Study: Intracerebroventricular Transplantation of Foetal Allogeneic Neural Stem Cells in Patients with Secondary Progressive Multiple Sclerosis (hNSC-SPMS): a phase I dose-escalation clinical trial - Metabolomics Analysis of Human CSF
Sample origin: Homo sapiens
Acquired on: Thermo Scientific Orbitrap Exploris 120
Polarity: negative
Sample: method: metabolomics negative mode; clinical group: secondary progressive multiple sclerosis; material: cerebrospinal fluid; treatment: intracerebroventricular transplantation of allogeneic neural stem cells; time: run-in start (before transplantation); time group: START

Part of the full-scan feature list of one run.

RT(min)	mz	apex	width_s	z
2.42	306.9612	4.2e5	2	-
2.42	495.0487	4.2e5	1	-
2.42	364.9852	3.6e5	2	-
2.42	467.0540	3.2e5	2	-
2.42	527.0207	3.0e5	2	-
2.42	653.0861	2.5e5	2	-
2.42	160.0378	2.1e5	2	-
2.42	551.3628	2.0e5	1	-
2.42	387.0608	7.3e5	1	-
2.42	125.9003	4.9e5	11	-
2.42	321.0627	2.4e5	2	-
2.43	388.0964	1.0e6	4	-
2.43	92.0216	9.1e5	2	-
2.43	317.0723	8.4e5	3	-
2.43	389.0940	6.8e5	2	-
2.43	299.0989	5.7e5	1	-
2.43	465.3074	5.0e5	6	-
2.43	226.0248	4.7e5	2	-
2.43	651.0862	3.2e5	1	-
2.43	168.0447	2.8e5	4	-
2.43	549.2895	2.4e5	5	-
2.43	702.5973	1.9e5	3	-
2.43	215.0328	1.4e5	3	-
2.43	745.1183	8.1e5	2	1
2.43	505.0515	6.0e5	4	-
2.43	506.0514	4.9e5	1	-
2.43	469.2828	4.5e5	9	-
2.43	726.1782	4.5e5	2	1
2.43	785.0533	3.9e5	2	-
2.43	661.0245	3.6e5	2	-
2.43	446.3569	3.4e5	2	-
2.43	467.2322	2.8e5	6	-
2.43	787.0514	2.6e5	2	-
2.43	656.0687	2.3e5	2	-
2.43	773.2043	1.8e5	3	-
2.43	423.3057	1.6e5	2	-
2.44	250.1448	1.2e6	1	-
2.44	533.3519	5.5e5	5	-
2.44	781.0953	5.0e5	2	1
2.44	611.3834	3.6e5	2	-
